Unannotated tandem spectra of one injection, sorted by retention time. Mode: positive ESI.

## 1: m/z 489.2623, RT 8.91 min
strong (>30%): 250.160 489.262 234.128
medium (5-30%): 329.138 235.136 259.096 375.172 220.112 431.236 245.081 313.141 251.163 263.047 319.109 487.299 229.087 376.174 227.070
weak (<5%): 175.037 196.112 257.081 206.093

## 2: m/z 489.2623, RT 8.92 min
strong (>30%): 250.160 489.262
medium (5-30%): 234.128 313.145 220.111 235.137 259.096 251.161 487.289 375.172 257.081 181.086 272.091 319.110 329.138 314.146 263.048
weak (<5%): 229.087 229.051 196.110 221.116 206.093

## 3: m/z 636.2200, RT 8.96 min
strong (>30%): 335.127 324.083 336.129 634.311
medium (5-30%): 313.145 196.111 636.225 217.120 243.104 325.091 189.058 370.133 259.105 533.258 233.113 162.069 354.137 214.122 121.028 325.148 181.087 381.209

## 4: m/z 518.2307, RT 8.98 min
strong (>30%): 518.233
medium (5-30%): 259.096 313.142
weak (<5%): 180.068 464.186 357.135 243.065 342.209 260.105 515.371 161.134 229.086 462.166 340.120 311.133 235.136 253.073 324.129 250.155 280.130 212.116 256.065

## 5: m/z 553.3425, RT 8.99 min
strong (>30%): 252.175
medium (5-30%): 196.111 253.178 181.089 268.170 250.160 180.080
weak (<5%): 197.116 184.113 234.126 551.324 254.181

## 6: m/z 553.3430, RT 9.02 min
strong (>30%): 252.176 487.139 196.112
medium (5-30%): 250.157 535.340 488.141 313.147 253.177 181.088 268.169 338.104 471.108 251.164 551.328 243.065 286.070 327.158 517.324 189.054 310.110 536.336 229.089

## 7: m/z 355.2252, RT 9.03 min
strong (>30%): 355.226
weak (<5%): 353.214 209.083 324.086 205.114 128.982 250.851 179.104 353.254 306.077 307.084 340.135 145.077 238.189 129.074 139.009 147.021 187.111 279.213 84.081 146.991 206.106

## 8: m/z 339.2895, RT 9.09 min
strong (>30%): 339.292
medium (5-30%): 310.068 198.055 229.090 131.003 203.174 308.158 109.102 135.118 281.084 321.261 81.070 159.117 286.074 97.101 278.081 299.159 305.142
weak (<5%): 77.042 242.079 247.135 265.263

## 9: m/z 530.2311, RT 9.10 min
strong (>30%): 265.085 530.232 354.137
medium (5-30%): 288.135 266.088 266.160 284.052 485.295 250.159 267.064 189.056 251.029 264.133 528.295 335.126 369.136 268.123 198.128 267.088 355.141 123.042 229.089

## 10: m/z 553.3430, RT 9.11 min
strong (>30%): 252.175
medium (5-30%): 250.159 253.177 196.113 181.089 338.105 551.337 251.162 235.134 234.130
weak (<5%): 553.346 327.162 300.157 180.083 268.174 447.278 533.321 266.155 168.079 337.103 282.152

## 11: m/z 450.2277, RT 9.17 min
strong (>30%): 450.228 300.087
medium (5-30%): 285.065 311.080 326.103 314.102 301.090
weak (<5%): 286.069 288.085 229.088 299.080 368.152 328.112 312.080 339.110 354.129 340.118 448.213 313.093 327.290 353.127 255.058

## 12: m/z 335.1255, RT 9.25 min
strong (>30%): 335.128
medium (5-30%): 308.096
weak (<5%): 333.238 301.115 85.102 319.095 141.020 149.132 187.043 229.085 314.163 173.099 307.079 279.105 314.285 95.088 131.003 266.051 97.991 143.087 153.100 265.180

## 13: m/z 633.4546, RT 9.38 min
strong (>30%): 633.454
medium (5-30%): 403.188 335.126
weak (<5%): 334.116 217.124 404.190 595.397 196.111 218.129 631.270 313.146 201.053 257.075 336.130 405.196 390.202 189.054 121.031 157.100 175.072 259.116 314.150

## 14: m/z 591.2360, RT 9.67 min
strong (>30%): 591.237 349.141
medium (5-30%): 381.204 589.267 265.085 203.070 166.051 382.209 350.148
weak (<5%): 501.183 317.211 121.030 266.084 325.143 265.056 350.207 133.062 322.169 283.096 352.230 182.094 396.252

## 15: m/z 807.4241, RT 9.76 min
strong (>30%): 427.224 403.192 428.227
medium (5-30%): 404.191 196.110 250.158 189.054 335.129 804.350 405.253 234.129 313.141 255.104 229.089 134.060 349.134
weak (<5%): 159.118 405.203 297.111 161.138 251.162 282.121

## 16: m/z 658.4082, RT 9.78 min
strong (>30%): 658.407 373.237 403.190 308.161 381.208
medium (5-30%): 198.128 313.143 281.084 142.068 427.228 656.399 325.143 275.091 382.212 655.286 309.167 587.226 212.110 374.231 258.094 282.082 257.080

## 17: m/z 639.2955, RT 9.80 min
strong (>30%): 313.143 325.147 297.112 268.170 198.129 639.293 286.180 259.100 200.108 257.081 217.120 571.228 121.028 381.208 241.046 312.137 572.232
medium (5-30%): 637.278 184.113 233.116 637.445 461.266

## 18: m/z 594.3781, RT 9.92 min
strong (>30%): 594.378
medium (5-30%): 381.207
weak (<5%): 382.210 580.879 523.835 403.190 591.332 415.754 313.141 354.212 203.066 580.387 591.258 467.298 524.338 175.036 383.209 359.206 372.743 197.088 352.229 354.712

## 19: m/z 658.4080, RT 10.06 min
strong (>30%): 658.407 306.147 375.251
medium (5-30%): 181.089 196.112 376.257 307.153
weak (<5%): 266.155 182.093 224.105 197.115 403.185 168.080 180.081 238.160 284.163 214.122 302.174 656.392 403.281 655.382 212.107

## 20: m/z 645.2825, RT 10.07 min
strong (>30%): 645.285 265.084
medium (5-30%): 576.182 338.106 310.108 335.123 161.133 257.077 643.327 578.187 578.227 642.341 218.118 217.127 642.270 266.087 280.058 323.143 643.251 255.063 261.110 643.432

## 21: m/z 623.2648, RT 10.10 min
strong (>30%): 487.141 555.201 257.080
medium (5-30%): 499.144 488.142 297.110 354.135 556.201 326.140 243.066 313.143 605.302 259.094 258.084 471.110 489.148 255.068 500.143 298.113 311.124 486.139 431.074

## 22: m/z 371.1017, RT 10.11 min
strong (>30%): 355.068 285.011 91.058 266.995
medium (5-30%): 369.131 356.069 281.050 268.979 157.003 306.092 299.067 371.098 268.002 357.075 77.006 129.058 187.041 250.043 266.020 343.326 223.056 244.978

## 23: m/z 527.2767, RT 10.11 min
strong (>30%): 527.277
medium (5-30%): 189.055 425.206 161.131 525.288
weak (<5%): 250.161 525.261 223.097 81.067 121.031 313.147 281.118 197.079 178.090 144.076 387.187 210.119 259.102 255.111 389.231 135.114 267.103

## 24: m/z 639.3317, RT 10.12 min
strong (>30%): 121.028 189.054 203.071
medium (5-30%): 243.100 553.264 245.081 147.117 603.312 535.247 394.238 175.040 621.322 536.249 217.120 122.033 121.101 232.096 181.087 189.093 311.163 131.049 244.106

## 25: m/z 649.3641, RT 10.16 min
strong (>30%): 254.118 105.034
medium (5-30%): 255.122 396.258
weak (<5%): 106.036

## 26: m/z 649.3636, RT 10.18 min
strong (>30%): 254.118
medium (5-30%): 105.034 255.123
weak (<5%): 396.254 649.367

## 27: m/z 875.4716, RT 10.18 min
strong (>30%): 403.189 449.229
medium (5-30%): 404.191 450.234 417.208 451.232 313.142 217.119
weak (<5%): 266.159 405.197 335.123 481.382 245.081 161.134 181.084

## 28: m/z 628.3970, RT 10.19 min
strong (>30%): 526.331 628.399 527.336
medium (5-30%): 196.115 364.188 181.088 528.334 333.242 189.053
weak (<5%): 266.153 607.426 219.175 203.177 506.328 324.156 625.379 361.267 403.181 458.258 99.044 257.083 177.086

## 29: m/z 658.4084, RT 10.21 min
strong (>30%): 658.406 306.144
medium (5-30%): 181.090 214.123 196.116 500.173 655.366 313.145 284.164 375.254 217.123 403.183 201.165 266.153 193.123 335.126 531.411 271.103 250.162 210.127 373.237 396.252

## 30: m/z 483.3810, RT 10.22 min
strong (>30%): 483.382 481.355 150.091
medium (5-30%): 466.334 259.098 481.289 354.322 109.102 467.343 121.102 151.093 188.075 480.358 126.056 121.063 481.195
weak (<5%): 230.086 81.069 246.110 135.066 227.065 123.115

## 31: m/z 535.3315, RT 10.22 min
strong (>30%): 313.143 252.175 281.077
medium (5-30%): 314.150 271.096 250.160 257.082 533.319 184.111 196.112 253.175 517.317 533.401 518.326 234.127 519.325 240.178 203.033 268.168 394.204
weak (<5%): 212.106 235.144

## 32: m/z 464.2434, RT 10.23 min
strong (>30%): 464.245 314.102
medium (5-30%): 340.119 299.078 315.107 296.092 298.066
weak (<5%): 302.104 270.075 281.069 328.121 325.093 353.127 382.164 284.088 308.090 316.113 342.130 282.076 338.140 354.135 324.081

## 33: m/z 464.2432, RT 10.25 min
strong (>30%): 464.245 314.103
medium (5-30%): 382.164 315.102 340.115 352.126 281.066 427.230 298.068 270.073 241.081 299.075 95.048 461.273 237.092 121.102 165.089
weak (<5%): 296.098 246.087 383.182 324.090 433.385

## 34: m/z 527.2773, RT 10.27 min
strong (>30%): 527.276
medium (5-30%): 525.375 229.088 267.090 93.070 227.065 426.217 189.052 217.083 257.068 356.249 525.235 161.130 252.177 259.097 313.154 524.372 250.165 273.986 203.067 242.116 425.203

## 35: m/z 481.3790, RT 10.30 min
strong (>30%): 481.378
medium (5-30%): 479.349 251.070 353.306
weak (<5%): 95.086 183.043 478.337 105.069 252.075 81.071 311.130 123.116 461.296 478.242 323.231 155.013 169.120 259.105 381.268 185.055 423.377 131.002

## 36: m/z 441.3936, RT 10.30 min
strong (>30%): 441.397
medium (5-30%): 109.102 165.089 403.185 341.239 439.234 83.084 135.121 423.376 439.319 147.117 161.130 95.086 257.085 383.142 195.102 220.103 149.135 174.136 342.248 213.175 229.087

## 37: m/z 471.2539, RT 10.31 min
strong (>30%): 313.147 259.096 471.253
medium (5-30%): 203.034 415.190 257.078 217.051 469.320 301.145 314.141 245.085 416.192 168.083 243.101 187.041 191.035 271.095
weak (<5%): 133.100 185.098 229.083 418.247 368.702

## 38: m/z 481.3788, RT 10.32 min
strong (>30%): 481.376
medium (5-30%): 479.355 251.068
weak (<5%): 353.305 269.076 107.088 109.102 252.074 229.084 461.328 291.178 354.309 447.394 251.025 212.236 259.243 183.043 235.137 393.281 463.361 405.259 465.359

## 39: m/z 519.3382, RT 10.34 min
strong (>30%): 252.175
medium (5-30%): 196.112 253.179 181.088 259.094
weak (<5%): 197.116 168.080

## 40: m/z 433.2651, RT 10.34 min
strong (>30%): 250.160 433.267
medium (5-30%): 251.160 234.127 349.173 260.144 316.204 235.135 413.386 229.092 220.112 414.374 302.199 313.151 195.103 254.106 146.107 169.089 217.090 236.133 219.106 398.731

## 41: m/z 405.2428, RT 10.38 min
strong (>30%): 405.243 243.102
medium (5-30%): 227.069 244.105
weak (<5%): 211.077 403.189 373.215 228.075 213.055 197.060 185.058 167.085

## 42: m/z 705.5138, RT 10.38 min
strong (>30%): 705.512
weak (<5%): 702.433 447.215 313.147 257.083 310.080 703.448 123.039 121.031 703.483 508.476 243.064 245.083 310.112 135.120 217.127 267.101 335.129 303.226 290.183 130.165 470.144

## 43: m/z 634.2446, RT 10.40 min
strong (>30%): 634.245 565.174 566.179 550.149
medium (5-30%): 551.154 252.064 322.107 405.245 323.113 256.060 567.183 591.286 196.113 292.096 306.113 267.051 255.057 522.151 252.175 403.190 307.117 181.088

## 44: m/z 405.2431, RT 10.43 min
strong (>30%): 405.243
medium (5-30%): 243.103
weak (<5%): 244.104 227.072 403.186 197.060 334.119 335.126 403.231 373.211 228.076 199.072 343.170 213.053 155.086 189.056 211.072 200.087 245.079 93.070 133.098 131.049

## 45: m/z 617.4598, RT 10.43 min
strong (>30%): 617.461
weak (<5%): 549.222 377.268 381.205 614.240 245.084 250.157 147.121 267.065 615.239 159.118 180.081 365.227 161.130 166.051 272.059 121.029 177.131 615.332 246.087 314.147 548.210

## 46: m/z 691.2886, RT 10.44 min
strong (>30%): 691.292
medium (5-30%): 335.122 689.489 313.150 689.369 688.481 161.136 283.118 260.147 688.347 251.062 687.487 253.080 149.087 257.086 312.095 420.217 274.067 189.088 166.066 337.155 461.183

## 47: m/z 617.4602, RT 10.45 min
strong (>30%): 617.460
weak (<5%): 381.210 377.270 615.250 217.122 614.249 203.070 245.072 313.142 175.072 267.063 161.136 302.111 475.981 614.391 615.399 615.449 614.316 614.443 349.235 382.212 159.120

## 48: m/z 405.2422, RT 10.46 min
strong (>30%): 405.244 403.195 335.127 334.118
medium (5-30%): 336.131 189.058 161.134 159.119 211.075 107.088 195.137 257.239 241.091 384.934 189.167 244.109 229.086 177.095 353.125 239.101 245.087 131.046

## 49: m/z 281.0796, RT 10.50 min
strong (>30%): 281.081
medium (5-30%): 227.097 234.110 267.177 109.100 263.130 267.793 237.155 279.257 98.104 242.079 159.115 196.114 213.043 147.122 125.134 109.061 264.240 120.965 123.043 170.155 279.124

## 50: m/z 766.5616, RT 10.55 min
strong (>30%): 766.563
medium (5-30%): 604.418 295.243 605.423 135.116
weak (<5%): 252.179 748.547 586.417 173.133 350.230 484.337 119.084 763.366 159.116 568.392 690.503 201.163 187.147 313.251 186.111 213.164 588.420

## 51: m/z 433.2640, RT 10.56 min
strong (>30%): 250.160 151.074
medium (5-30%): 433.265 251.161 234.129 184.112 235.138 236.146 220.113 415.347 218.095 316.217 191.083 205.122 135.120 191.106 180.083 310.150 413.341 414.349 270.113 147.118

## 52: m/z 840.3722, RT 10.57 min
strong (>30%): 754.308 822.364 840.368 755.304 823.364 430.162
medium (5-30%): 756.309 824.376 615.492 255.066 585.411 217.124 269.082 403.192 444.181 445.178 616.497 161.131 121.027 739.277 311.122 349.136

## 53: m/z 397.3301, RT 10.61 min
strong (>30%): 397.331
medium (5-30%): 395.330 125.132 395.219 125.095 244.060 381.334 83.089 395.367 115.058 272.054
weak (<5%): 395.299 251.167 192.114 213.164 225.108 123.040 265.073 223.135 160.078 161.135 333.030

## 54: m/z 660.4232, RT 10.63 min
strong (>30%): 660.421 306.149 377.268 196.113
medium (5-30%): 181.088 405.300 500.168 266.155 307.153 378.273 180.083 197.116 182.095 238.162 228.134 168.084 313.147 211.136 416.101
weak (<5%): 640.359 432.102 248.145

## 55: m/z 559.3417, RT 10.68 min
strong (>30%): 381.207
medium (5-30%): 382.208 325.143 539.318 557.331 397.204 279.106 317.120 540.320 313.142 321.114 203.036 339.156 255.103 297.222 277.084 329.124 93.070 243.103 559.342 333.114 355.195

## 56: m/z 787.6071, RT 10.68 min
strong (>30%): 405.299
medium (5-30%): 406.301 463.357 184.072
weak (<5%): 235.135 405.247 403.190 406.261 607.390

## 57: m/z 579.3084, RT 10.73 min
strong (>30%): 579.310
medium (5-30%): 265.085
weak (<5%): 266.088 354.136 349.137 403.188 337.213 229.088 576.450 404.198 327.160 265.016 284.062 250.163 355.138 209.075 278.965

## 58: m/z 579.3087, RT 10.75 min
strong (>30%): 579.309
medium (5-30%): 265.085
weak (<5%): 266.089 349.142 268.170 382.205 403.189 337.208 354.136 577.280 327.153 184.074 576.405 121.028 355.137 251.071 267.094 314.156 421.228 335.132 322.147 479.344

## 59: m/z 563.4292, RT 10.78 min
strong (>30%): 563.428
medium (5-30%): 561.317 561.379 252.178
weak (<5%): 306.147 560.370 309.200 382.222 226.087 240.140 381.211 244.098 339.161 297.110 210.146 149.135 137.134 203.032 229.083 194.097 197.111 121.029

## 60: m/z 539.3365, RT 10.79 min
strong (>30%): 121.028
medium (5-30%): 196.112 189.091 266.155 281.078 122.032 495.250 181.089
weak (<5%): 238.158 267.157 523.431 248.142 496.262 299.090

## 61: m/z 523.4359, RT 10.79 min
strong (>30%): 521.283 523.434 251.200
medium (5-30%): 85.064 313.145 267.063 196.111 149.135 521.357 314.157 266.152 187.036 168.083 121.103 121.026 93.068 203.072 252.205 520.372 251.171 267.150 521.199

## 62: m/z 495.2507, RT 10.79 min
strong (>30%): 495.251 335.127
medium (5-30%): 336.128
weak (<5%): 267.104 493.270 338.103 193.081 337.140 493.331

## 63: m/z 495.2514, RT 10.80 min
strong (>30%): 495.252 335.127
medium (5-30%): 336.130
weak (<5%): 337.130

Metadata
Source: Citrus sinensis
Mass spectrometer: maXis 4G
Preparation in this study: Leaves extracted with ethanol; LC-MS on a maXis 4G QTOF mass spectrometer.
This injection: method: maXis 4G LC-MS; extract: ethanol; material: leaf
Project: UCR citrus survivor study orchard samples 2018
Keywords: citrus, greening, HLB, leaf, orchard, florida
